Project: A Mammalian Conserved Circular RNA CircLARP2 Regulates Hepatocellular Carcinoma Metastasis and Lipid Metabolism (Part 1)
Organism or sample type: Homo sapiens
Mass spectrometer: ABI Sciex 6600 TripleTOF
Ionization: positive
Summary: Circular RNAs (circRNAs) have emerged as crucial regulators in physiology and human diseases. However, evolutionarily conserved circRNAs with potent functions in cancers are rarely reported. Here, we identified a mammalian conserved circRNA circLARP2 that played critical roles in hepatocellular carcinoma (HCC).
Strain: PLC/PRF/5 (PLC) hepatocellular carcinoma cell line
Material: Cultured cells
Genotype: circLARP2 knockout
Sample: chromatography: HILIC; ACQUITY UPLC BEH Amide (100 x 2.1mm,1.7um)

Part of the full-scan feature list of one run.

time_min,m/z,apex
4.12,1060.662,3.9e3
4.12,374.824,3.9e3
4.12,292.879,3.7e3
4.12,662.787,3.5e3
4.12,586.808,3.5e3
4.12,1058.663,3.4e3
4.12,1156.636,3.0e3
4.12,94.929,2.6e3
4.12,768.727,2.5e3
4.13,290.883,7.2e3
4.13,962.694,4.3e3
4.13,486.834,3.7e3
4.13,472.802,3.6e3
4.13,663.916,3.0e3
4.14,368.085,6.6e3
4.14,467.960,4.8e3
4.14,761.891,4.0e3
4.14,413.901,3.6e3
4.14,763.886,2.5e3
4.14,740.960,2.3e3
4.15,211.035,1.5e4
4.15,543.008,1.3e4
4.15,103.054,9.1e3
4.15,836.935,5.3e3
4.15,709.833,4.1e3
4.15,611.857,2.7e3
4.15,466.059,2.6e3
4.15,149.057,2.6e3
4.15,118.065,2.4e3
4.15,415.906,2.3e3
4.16,378.983,1.8e4
4.16,205.095,1.2e4
4.16,927.832,7.0e3
4.16,582.016,6.1e3
4.16,445.030,6.0e3
4.16,441.950,6.0e3
4.16,146.062,4.6e3
4.16,962.683,4.5e3
4.16,996.680,4.2e3
4.16,1158.639,3.9e3
4.16,338.887,3.9e3
4.16,777.964,3.4e3
4.16,245.993,3.4e3
4.16,1025.802,3.3e3
4.16,1123.786,3.3e3
4.16,484.040,3.1e3
4.16,875.945,2.7e3
4.16,609.860,2.5e3
4.16,462.876,2.4e3
4.16,739.966,2.4e3
4.17,672.913,1.8e4
4.17,770.890,1.7e4
4.17,829.853,9.8e3
4.17,140.936,6.5e3
4.17,262.050,4.5e3
4.17,441.944,4.4e3
4.17,576.933,3.8e3
4.17,868.866,3.3e3
4.17,774.882,3.3e3
4.17,358.027,3.2e3
4.17,863.705,2.9e3
4.17,1027.806,2.8e3
4.17,584.011,2.6e3
4.17,675.913,2.5e3
4.17,241.250,2.3e3
4.19,735.875,1.0e4
4.19,186.076,4.5e3
4.19,261.057,4.4e3
4.20,728.796,1.1e4
4.20,1116.703,8.3e3
4.20,298.006,5.6e3
4.20,331.867,4.5e3
4.20,212.871,4.2e3
4.20,527.205,3.6e3
4.20,624.878,3.5e3
4.21,1018.729,1.7e4
4.21,434.864,1.2e4
4.21,234.193,8.3e3
4.21,1022.725,6.6e3
4.21,136.521,5.1e3
4.21,331.862,4.7e3
4.22,823.777,8.7e3
4.22,924.748,8.3e3
4.22,727.800,7.0e3
4.22,1120.696,3.4e3
4.22,337.891,3.4e3
4.23,1089.802,6.9e3
4.23,804.950,6.1e3
4.23,212.008,3.9e3
4.23,828.768,2.8e3
4.23,843.966,2.7e3
4.23,743.982,2.6e3
4.24,893.847,2.1e4
4.24,603.914,1.6e4
4.24,991.823,1.1e4
4.24,704.979,7.4e3
4.24,706.976,4.7e3
4.24,309.985,4.7e3
4.24,799.869,4.5e3
4.24,841.962,4.0e3
